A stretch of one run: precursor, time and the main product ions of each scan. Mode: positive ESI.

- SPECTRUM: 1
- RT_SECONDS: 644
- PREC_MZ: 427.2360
MZ|height
101.0597|0.19
111.0440|0.33
123.1170|0.05
129.0545|0.19
139.1118|0.08
140.1068|1.00
149.0595|0.07
181.0840|0.05
185.1169|0.16
203.1273|0.16

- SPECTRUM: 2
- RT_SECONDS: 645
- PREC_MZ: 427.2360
MZ|height
128.9814|0.17
140.0850|0.17
185.0629|0.26
269.1725|1.00
287.2208|0.28
297.2323|0.18
315.2531|0.50
367.2745|0.17
409.3310|0.26
410.3623|0.64

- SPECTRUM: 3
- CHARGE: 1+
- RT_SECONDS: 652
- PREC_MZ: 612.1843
MZ|height
149.0446|0.66
221.0839|0.56
239.0945|0.41
285.0093|0.92
287.0064|0.72
299.0614|0.46
301.0586|0.39
355.0695|0.63
356.0702|0.39
357.0671|1.00

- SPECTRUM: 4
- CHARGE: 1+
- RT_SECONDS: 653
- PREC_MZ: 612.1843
MZ|height
221.1396|0.05
281.0742|0.04
283.1522|0.05
355.1147|0.57
356.1200|0.37
357.1279|1.00
373.2464|0.06
579.2565|0.07
594.5372|0.06
595.4118|0.09

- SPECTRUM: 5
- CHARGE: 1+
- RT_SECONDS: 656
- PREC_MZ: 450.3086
MZ|height
106.9567|0.03
135.0045|0.03
144.1916|0.03
178.9374|0.03
308.1969|0.64
355.1940|0.06
374.2443|0.44
377.2649|0.04
383.9940|0.03
392.2540|1.00

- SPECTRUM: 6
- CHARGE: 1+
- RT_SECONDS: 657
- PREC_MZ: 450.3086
MZ|height
363.4168|0.03
376.4310|0.05
377.4391|0.04
387.3777|0.03
392.3191|1.00
393.2477|0.03
394.2805|0.03
418.2768|0.04
432.3762|0.13
433.3316|0.06

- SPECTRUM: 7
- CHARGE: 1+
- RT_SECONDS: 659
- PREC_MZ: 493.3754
MZ|height
102.1024|0.73
392.3657|1.00
417.5031|0.19
433.3241|0.31
435.4366|0.38
448.3101|0.29
457.4058|0.13
458.4205|0.12
475.3492|0.88
476.3773|0.35

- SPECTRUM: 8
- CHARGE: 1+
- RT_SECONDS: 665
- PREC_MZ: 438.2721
MZ|height
298.2409|0.08
338.2844|0.24
378.4240|0.01
392.3589|0.04
393.3170|0.26
419.6951|0.02
421.2702|1.00
422.2377|0.02

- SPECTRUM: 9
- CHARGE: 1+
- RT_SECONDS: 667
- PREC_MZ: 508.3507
MZ|height
131.0597|0.19
135.0798|0.19
173.9492|0.12
175.9472|0.38
223.1326|1.00
242.9308|0.14
426.9833|0.17
462.9400|0.14
489.9549|0.21
490.9451|0.93

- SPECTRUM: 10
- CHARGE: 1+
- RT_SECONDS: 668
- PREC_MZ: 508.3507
MZ|height
223.1653|0.12
309.2933|0.03
421.3686|0.06
448.2889|0.03
450.3651|0.06
476.4124|0.03
490.4785|0.15
491.3755|1.00
492.2330|0.03
499.8275|0.07

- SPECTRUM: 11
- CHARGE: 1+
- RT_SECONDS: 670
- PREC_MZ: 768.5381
MZ|height
184.1883|0.13
302.3083|0.05
385.3970|0.35
467.4154|1.00
468.4027|0.03
585.5117|0.15
668.6077|0.24
710.7867|0.03
750.5358|0.06
751.5355|0.05

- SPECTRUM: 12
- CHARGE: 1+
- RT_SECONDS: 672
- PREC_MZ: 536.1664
MZ|height
149.0449|0.49
167.0555|0.15
221.0842|0.11
223.0635|0.10
281.0512|0.57
299.0618|1.00
341.0177|0.07
344.9763|0.21
359.0286|0.17
415.0365|0.46

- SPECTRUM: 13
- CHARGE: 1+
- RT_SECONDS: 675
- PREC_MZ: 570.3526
MZ|height
123.1168|0.24
140.1069|0.05
155.1304|0.04
159.0655|0.04
176.0918|0.05
202.1073|0.07
216.1228|0.96
356.2304|0.95
382.2459|0.04
570.3507|1.00

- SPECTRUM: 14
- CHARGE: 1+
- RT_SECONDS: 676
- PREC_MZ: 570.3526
MZ|height
216.0743|0.59
298.1917|0.04
356.2486|1.00
357.3154|0.11
438.4419|0.09
510.3279|0.05
535.5046|0.04
552.4026|0.11
553.4500|0.13
555.3740|0.05

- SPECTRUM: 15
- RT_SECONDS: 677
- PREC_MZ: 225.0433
MZ|height
123.1410|0.10
127.1095|0.07
151.1101|0.11
168.9585|0.11
179.1096|0.20
189.2212|0.09
193.1785|0.08
197.2209|0.11
207.1447|1.00
209.0627|0.47

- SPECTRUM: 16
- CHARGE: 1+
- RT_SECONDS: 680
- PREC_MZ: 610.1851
MZ|height
149.0449|0.16
221.0842|0.25
239.0948|0.17
281.0513|0.12
285.0097|0.28
299.0619|0.23
355.0701|1.00
400.9852|0.10
415.0367|0.10
418.9955|0.08

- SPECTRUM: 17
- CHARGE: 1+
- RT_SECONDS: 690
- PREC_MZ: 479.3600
MZ|height
347.3116|0.03
367.3481|0.14
392.3219|1.00
419.1231|0.04
421.3639|0.08
423.2883|0.03
443.5084|0.03
447.3899|0.02
461.4109|0.13
462.3494|0.04

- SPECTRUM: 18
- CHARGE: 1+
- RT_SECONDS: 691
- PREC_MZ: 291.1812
MZ|height
179.0310|0.20
203.2342|0.11
217.2618|0.08
221.2126|0.44
235.1112|0.96
249.2716|0.43
259.2525|0.18
263.3189|0.06
273.2552|1.00
274.1992|0.26

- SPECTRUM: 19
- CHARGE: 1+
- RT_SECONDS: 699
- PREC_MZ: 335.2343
MZ|height
217.1664|0.05
265.2875|0.24
275.2052|0.04
277.3489|0.04
279.2818|0.04
293.2966|0.04
299.3177|0.05
303.2419|0.34
317.2765|1.00
318.1688|0.04

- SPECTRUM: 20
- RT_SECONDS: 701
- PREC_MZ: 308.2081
MZ|height
161.1941|0.13
188.2043|0.10
207.1833|0.84
224.2648|0.16
252.2451|0.21
264.2785|0.10
272.0673|0.21
276.2601|0.16
290.3373|1.00
291.2432|0.38

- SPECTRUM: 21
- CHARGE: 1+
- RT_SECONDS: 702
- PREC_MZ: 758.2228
MZ|height
149.0449|0.81
167.0554|0.26
221.0843|0.36
225.0430|0.38
281.0511|0.48
285.0097|0.30
299.0618|1.00
341.0180|0.25
344.9763|0.35
359.0287|0.70

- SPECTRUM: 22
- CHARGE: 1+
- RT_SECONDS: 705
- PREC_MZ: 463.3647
MZ|height
375.3419|0.07
376.3147|0.25
403.2720|0.07
405.4117|0.08
407.3077|0.07
431.2902|0.05
445.3081|0.50
446.2246|1.00
454.8511|0.54
455.4948|0.14

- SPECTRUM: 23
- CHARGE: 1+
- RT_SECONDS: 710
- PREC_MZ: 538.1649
MZ|height
149.0447|0.79
167.0553|0.23
281.0509|0.45
282.0516|0.20
283.0481|0.48
299.0615|0.84
300.0619|0.39
301.0586|1.00
346.9742|0.28
417.0342|0.67

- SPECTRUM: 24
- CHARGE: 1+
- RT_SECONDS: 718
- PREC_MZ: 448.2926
MZ|height
385.2220|0.05
388.2734|0.04
390.2505|1.00
391.1565|0.04
392.2890|0.04
404.3213|0.04
413.3289|0.07
430.3639|0.26
431.2375|0.21
432.1644|0.21

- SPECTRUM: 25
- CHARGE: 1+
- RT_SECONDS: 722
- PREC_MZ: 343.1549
MZ|height
220.1536|0.12
221.1226|0.24
231.2693|0.14
240.2462|0.14
243.1562|0.13
283.2150|0.22
285.2525|0.14
287.0588|1.00
325.2515|0.67
326.1805|0.12

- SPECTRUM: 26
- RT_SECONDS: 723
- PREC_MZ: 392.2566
MZ|height
96.8547|0.02
111.0151|0.02
151.1982|0.03
241.8652|0.03
306.1811|0.18
307.1838|0.55
308.1862|1.00
374.2430|0.16
381.9018|0.03
383.8829|0.03

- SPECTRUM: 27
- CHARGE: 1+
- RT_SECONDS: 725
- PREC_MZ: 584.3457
MZ|height
467.4259|0.01
518.8920|0.01
519.7183|0.02
549.4548|0.03
565.6679|0.02
566.7402|0.14
567.4020|1.00
568.1636|0.01
575.3468|0.15
576.2393|0.03

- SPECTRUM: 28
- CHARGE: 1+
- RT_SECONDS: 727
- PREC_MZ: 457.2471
MZ|height
255.2426|0.12
325.3500|0.14
383.3178|0.17
397.4189|0.43
399.4128|0.25
411.4310|0.15
421.4268|0.18
425.3152|0.22
439.4564|1.00
440.4834|0.42

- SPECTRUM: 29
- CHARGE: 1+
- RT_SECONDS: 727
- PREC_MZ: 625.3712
MZ|height
149.0594|0.83
221.0842|0.12
225.0437|0.11
299.0608|0.09
381.1888|0.15
398.2796|0.08
437.2544|0.42
465.2488|1.00
483.2609|0.10
625.3777|0.20

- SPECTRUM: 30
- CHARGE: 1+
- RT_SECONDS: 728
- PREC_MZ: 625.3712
MZ|height
437.3345|0.26
465.4129|0.28
543.4790|0.07
565.2710|0.14
566.3687|0.07
567.3784|1.00
569.3696|0.08
590.4759|0.06
607.3962|0.23
608.3250|0.16

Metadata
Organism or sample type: Homo sapiens
Mass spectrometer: LTQ Orbitrap Velos
Preparation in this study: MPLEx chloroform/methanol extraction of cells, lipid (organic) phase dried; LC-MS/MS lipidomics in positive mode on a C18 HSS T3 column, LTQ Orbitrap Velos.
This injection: treatment: icMERS-CoV infection; time: 48 h; method: lipidomics LC-MS/MS, HSST3 column, positive mode; material: primary lung fibroblasts
Dataset: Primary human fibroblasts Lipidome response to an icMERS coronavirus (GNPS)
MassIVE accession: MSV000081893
